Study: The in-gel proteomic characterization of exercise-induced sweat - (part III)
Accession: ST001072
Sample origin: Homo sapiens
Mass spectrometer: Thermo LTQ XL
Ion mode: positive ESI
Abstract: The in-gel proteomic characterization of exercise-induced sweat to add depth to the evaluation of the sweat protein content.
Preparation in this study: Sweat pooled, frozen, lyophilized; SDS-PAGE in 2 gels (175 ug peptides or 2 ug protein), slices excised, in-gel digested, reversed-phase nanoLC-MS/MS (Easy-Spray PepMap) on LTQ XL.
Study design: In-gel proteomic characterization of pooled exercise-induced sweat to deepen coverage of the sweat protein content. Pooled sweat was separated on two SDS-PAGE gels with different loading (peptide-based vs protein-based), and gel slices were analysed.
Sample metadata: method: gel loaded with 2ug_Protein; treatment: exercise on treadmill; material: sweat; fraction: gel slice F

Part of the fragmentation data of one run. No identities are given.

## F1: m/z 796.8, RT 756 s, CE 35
294.8 22
525.0 19
585.1 1
589.1 2
660.2 14
660.9 100
664.9 8
677.9 1
678.7 1
680.9 1
682.7 65
683.9 1
700.6 4
702.8 11
720.5 2
724.3 1
750.7 1
761.2 2
776.9 1
778.8 18
779.5 4
781.4 2
796.5 3

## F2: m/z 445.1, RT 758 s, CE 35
159.0 3
281.3 1
324.1 1
331.0 8
333.1 1
341.0 17
350.9 6
352.0 2
403.7 1
409.0 1
424.9 1
426.9 100
428.1 6
429.0 59
443.6 2

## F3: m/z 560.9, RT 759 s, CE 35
159.0 27
331.0 2
347.3 2
369.8 3
381.0 2
401.3 2
423.9 8
424.9 90
428.6 3
441.8 2
446.0 10
447.0 31
448.9 2
463.0 2
464.9 4
466.3 25
467.0 100
469.5 2
482.4 2
484.4 11
486.0 2
489.0 3
501.5 5
502.8 2
503.9 2
516.0 2
519.6 4
522.9 7
524.9 3
540.3 3
541.0 4
542.1 47
542.9 89
543.8 8
559.2 4
560.9 11

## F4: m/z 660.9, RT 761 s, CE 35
273.0 2
427.4 2
435.0 2
473.2 5
523.9 6
525.0 44
528.2 6
528.9 30
529.9 2
542.1 2
544.8 9
546.4 50
547.1 86
550.9 2
551.9 2
562.9 3
563.7 7
564.7 20
565.9 13
566.8 86
567.6 2
575.2 2
584.8 5
598.8 2
599.9 2
605.8 3
615.0 2
622.8 5
624.0 5
624.9 2
641.2 9
642.1 17
642.9 100
644.1 7
648.6 5
660.7 16

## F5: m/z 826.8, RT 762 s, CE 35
545.0 6
554.5 2
560.8 5
597.0 3
690.2 33
691.0 100
694.7 1
706.5 2
708.0 17
708.7 4
711.8 9
712.7 15
729.9 1
730.8 1
732.1 3
732.9 32
790.8 1
807.8 3
808.7 12
809.5 1
826.8 1

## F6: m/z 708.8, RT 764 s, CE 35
306.7 2
349.3 2
379.3 3
419.1 2
424.9 2
427.1 2
429.0 7
436.8 7
443.1 2
447.0 3
521.1 2
571.5 3
572.9 68
576.9 7
591.0 4
593.8 31
595.0 58
596.9 2
611.9 8
613.0 12
613.9 8
614.8 100
632.2 8
632.8 4
641.0 4
662.9 3
665.1 3
671.8 2
672.9 22
676.9 7
688.3 3
689.6 7
690.7 72
691.8 10
696.1 2
709.0 4

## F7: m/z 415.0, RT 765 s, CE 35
279.1 1
300.9 12
320.7 4
321.9 1
326.9 100
344.6 8
396.9 12
397.8 2
399.2 5
415.0 3

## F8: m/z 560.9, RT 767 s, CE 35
158.9 20
301.0 1
321.8 3
360.0 1
418.6 3
423.8 11
424.9 79
431.1 1
441.2 5
445.9 9
446.9 27
457.8 2
464.1 2
464.8 2
466.1 23
467.0 94
467.9 1
483.0 1
484.0 3
484.9 5
503.3 2
504.5 1
507.1 3
515.4 4
516.8 5
518.4 1
523.0 3
524.1 5
526.7 1
528.8 2
537.0 3
540.2 5
541.8 33
542.9 100
544.0 8
560.6 19

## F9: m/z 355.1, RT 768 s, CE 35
267.0 100
269.1 1
284.4 1
285.1 13
336.9 3
339.1 3

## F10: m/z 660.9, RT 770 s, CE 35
388.9 2
394.4 2
430.6 2
431.8 3
510.9 2
523.2 3
524.2 6
524.9 13
527.7 3
528.9 28
533.8 1
542.7 6
545.6 15
546.9 100
550.9 3
562.9 3
564.1 7
564.8 9
566.2 10
566.9 44
575.0 7
584.3 5
585.1 3
602.6 2
604.1 2
616.0 2
621.8 4
623.0 2
623.8 5
624.6 5
632.7 2
640.8 4
641.8 12
642.8 53
643.7 2
660.9 8

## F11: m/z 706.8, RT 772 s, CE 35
406.9 2
414.1 3
435.7 2
500.3 2
501.1 3
521.0 6
541.9 2
555.1 4
572.0 18
572.9 87
576.8 12
578.1 2
590.7 6
592.8 3
593.9 40
594.8 100
595.8 3
612.2 7
613.3 9
614.2 18
614.9 85
631.7 6
632.7 19
646.0 3
650.8 5
664.0 2
665.1 2
672.2 6
673.0 33
681.6 4
687.9 3
688.7 21
689.9 17
690.8 78
692.0 13
694.5 2

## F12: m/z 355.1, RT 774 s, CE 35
267.0 100
268.9 2
284.9 14
336.8 2
339.2 3

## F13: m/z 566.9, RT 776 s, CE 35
430.9 100
452.8 25
470.9 4
472.8 12
478.2 1
490.9 2
510.8 1
522.9 1
530.8 4
539.8 1
547.1 2
548.1 4
548.8 38
566.9 6

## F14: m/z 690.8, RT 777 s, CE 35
408.8 2
460.9 2
502.9 3
521.1 2
554.0 6
554.9 17
571.8 3
572.6 3
575.9 10
576.9 16
593.5 3
594.8 3
596.8 100
612.1 2
613.7 3
614.7 10
652.8 1
655.0 1
669.5 1
671.0 1
672.1 9
672.9 16
673.9 2
681.3 1
690.7 5

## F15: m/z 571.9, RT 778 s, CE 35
291.0 4
363.1 1
385.3 1
433.1 1
435.2 2
436.9 14
441.1 4
443.3 1
457.6 5
458.4 19
459.0 64
461.2 2
475.6 1
476.9 3
477.9 6
478.8 18
496.3 3
514.5 2
515.5 1
526.8 1
530.9 2
536.9 5
550.0 1
553.1 6
554.8 100
556.0 11
571.7 4

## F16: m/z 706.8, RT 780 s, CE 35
425.1 2
426.9 3
459.2 3
488.4 3
500.8 3
502.7 2
521.0 4
551.0 2
554.9 5
570.7 5
571.7 15
572.9 100
573.6 3
577.0 4
590.4 4
593.0 4
593.9 30
594.9 67
611.9 7
613.0 4
614.1 26
614.9 54
631.9 2
632.7 9
634.9 4
645.3 5
650.7 2
663.4 5
665.1 5
672.0 7
672.9 23
688.3 4
689.1 7
690.7 90
691.8 6
699.4 4

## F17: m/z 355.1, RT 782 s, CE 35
267.0 100
269.1 1
284.9 14
336.9 2
339.0 4

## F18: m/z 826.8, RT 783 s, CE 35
545.0 4
561.1 4
597.0 1
689.9 14
691.0 100
707.8 9
708.5 8
709.6 2
711.7 5
712.8 8
730.3 3
732.1 3
733.0 13
807.4 2
808.0 1
808.8 7
826.6 1

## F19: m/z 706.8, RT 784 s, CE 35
437.0 7
448.9 4
487.3 3
500.7 5
504.7 3
520.8 9
528.8 3
554.3 3
555.0 3
572.0 15
573.0 100
576.7 6
591.9 4
593.2 10
594.4 73
595.1 42
597.2 4
612.5 8
613.9 16
614.8 76
630.8 3
632.1 13
632.7 16
645.7 4
649.0 3
650.9 3
659.1 3
663.2 6
664.2 8
666.8 5
672.9 34
681.0 3
688.9 10
690.2 36
690.9 63
691.8 25

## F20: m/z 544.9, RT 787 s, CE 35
159.0 28
333.1 3
407.9 3
409.0 4
425.4 1
430.8 100
431.7 1
449.4 7
450.9 34
452.1 2
468.6 11
487.0 2
499.1 2
501.1 3
503.4 5
504.1 1
508.8 4
520.5 1
521.2 2
525.1 4
526.8 54
527.9 8
528.5 1
544.7 6

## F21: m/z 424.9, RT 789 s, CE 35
158.9 100
310.2 1
311.0 2
330.0 1
331.0 16
348.7 3
404.2 1
406.2 6
407.0 10
424.8 2

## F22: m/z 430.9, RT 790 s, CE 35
158.9 100
208.9 3
210.9 2
294.2 2
295.0 21
316.8 8
319.0 6
320.8 13
334.7 3
336.9 24
341.0 22
342.0 69
343.1 38
354.7 1
359.0 3
360.0 5
360.9 2
387.1 1
394.6 1
411.9 5
412.8 12
430.8 2

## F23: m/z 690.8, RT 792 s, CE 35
439.5 1
441.2 1
502.8 2
524.8 1
554.2 4
554.9 11
571.9 5
572.8 1
575.9 6
576.8 18
594.5 5
596.8 100
601.3 1
613.3 2
614.2 2
614.9 4
631.6 3
647.0 2
649.7 2
654.8 1
671.9 15
672.9 17
690.8 3

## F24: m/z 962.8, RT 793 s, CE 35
560.9 3
690.9 1
826.9 100
848.1 2
848.7 7
868.5 4
869.1 3
944.8 2

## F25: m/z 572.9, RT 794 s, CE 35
291.2 1
301.0 2
322.9 1
342.7 2
344.9 1
352.5 2
378.0 1
422.2 1
436.2 4
437.0 21
441.0 6
441.9 1
457.6 5
458.9 85
476.7 7
478.0 4
478.8 15
484.8 1
496.0 3
496.9 2
500.3 1
502.1 2
505.0 2
515.4 2
528.0 2
529.1 2
536.2 2
536.9 1
538.8 1
541.0 1
542.9 2
551.3 2
553.1 6
554.9 100
556.0 7
572.7 20

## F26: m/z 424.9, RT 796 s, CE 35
159.0 100
288.9 1
310.9 3
330.0 2
330.9 15
348.8 3
406.0 10
407.0 12
424.8 1

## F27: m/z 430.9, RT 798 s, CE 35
158.9 100
209.0 3
294.8 17
316.1 3
316.9 8
319.0 6
320.8 13
336.2 3
336.9 16
341.2 24
342.1 60
343.1 30
358.3 1
359.1 2
359.7 5
360.5 3
412.0 6
412.9 12
430.9 2

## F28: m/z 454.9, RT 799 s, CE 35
158.7 3
212.7 1
272.9 3
298.4 1
310.6 2
313.1 1
317.9 6
319.0 30
323.2 2
326.7 2
341.0 9
342.8 1
356.8 5
358.0 6
359.0 22
360.9 44
363.4 3
377.0 1
378.6 3
380.0 1
392.9 2
395.9 2
397.0 1
398.8 1
410.6 3
412.3 2
413.8 4
417.1 5
418.2 2
418.8 7
435.3 3
436.8 100
437.9 10
444.7 2
445.6 2
454.9 7

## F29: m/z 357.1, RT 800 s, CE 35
223.0 1
244.8 2
264.9 4
267.9 7
269.0 14
270.0 22
270.9 8
286.9 3
287.7 1
289.0 1
322.8 1
327.1 5
339.2 2
341.0 100
342.1 2
343.0 1

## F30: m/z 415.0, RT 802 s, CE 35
300.9 11
320.8 4
327.0 100
344.7 13
374.0 1
396.9 10
397.9 2
399.0 3
414.8 2

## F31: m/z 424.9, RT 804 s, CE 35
158.9 100
310.9 4
330.9 25
348.9 2
405.9 6
406.9 11
424.8 3

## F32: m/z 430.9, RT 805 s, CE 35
159.0 100
209.0 3
294.9 20
316.5 5
317.1 6
318.9 6
320.5 3
321.1 8
334.8 2
336.0 2
336.9 17
341.0 22
342.1 65
343.1 33
357.8 1
358.9 4
359.7 8
360.6 3
388.8 2
411.9 4
412.9 11
431.0 1

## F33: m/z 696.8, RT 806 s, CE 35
560.8 100
581.9 3
583.0 4
602.9 4
678.8 5

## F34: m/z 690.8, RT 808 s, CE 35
427.0 1
451.3 1
482.2 2
502.8 1
554.0 8
555.0 23
560.0 2
562.2 1
570.9 4
571.9 4
572.6 9
576.0 16
577.0 30
593.8 5
595.1 3
596.3 15
596.9 100
597.5 3
601.2 2
613.7 2
614.4 12
615.1 3
618.9 2
628.4 1
630.6 2
633.2 2
641.6 2
647.1 2
652.4 1
653.7 1
659.1 2
660.8 1
670.8 1
671.9 14
672.8 27
673.8 1

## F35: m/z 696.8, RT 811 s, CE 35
560.8 100
582.0 3
582.9 4
602.9 3
678.0 1
678.9 4

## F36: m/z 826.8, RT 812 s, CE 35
494.1 1
544.9 4
554.2 2
554.9 1
560.9 4
596.8 1
690.2 39
690.9 100
694.0 1
707.2 2
707.9 7
708.6 5
710.7 1
712.0 9
712.8 12
729.4 3
730.5 3
731.8 3
732.8 20
807.8 4
808.7 11
809.7 1
814.1 3

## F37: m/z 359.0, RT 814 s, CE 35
248.7 2
264.8 2
268.1 5
269.1 14
270.0 27
271.1 7
286.0 2
286.9 2
288.0 2
288.9 2
314.8 3
317.6 1
327.0 10
339.0 2
341.0 100
342.1 5
342.9 2
358.8 5

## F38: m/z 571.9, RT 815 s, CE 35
300.8 3
411.2 2
430.9 3
431.8 2
435.8 6
437.0 35
441.0 2
454.9 2
457.7 11
459.0 100
474.6 2
476.1 2
476.9 7
478.1 4
479.0 18
495.7 3
496.7 3
515.2 6
516.4 3
523.0 2
529.0 4
536.1 3
536.9 6
540.8 2
542.3 2
543.3 2
552.4 3
553.1 5
554.2 30
555.0 98
556.0 19
560.6 2
563.6 3
564.4 3
571.5 6
572.2 5

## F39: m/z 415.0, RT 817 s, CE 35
300.8 16
318.8 1
320.9 5
326.9 100
344.6 13
373.9 1
396.9 13
398.0 2
399.1 5
414.7 1

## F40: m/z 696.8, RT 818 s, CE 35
561.0 100
582.0 2
582.9 4
602.8 4
677.9 1
678.8 6
679.6 2
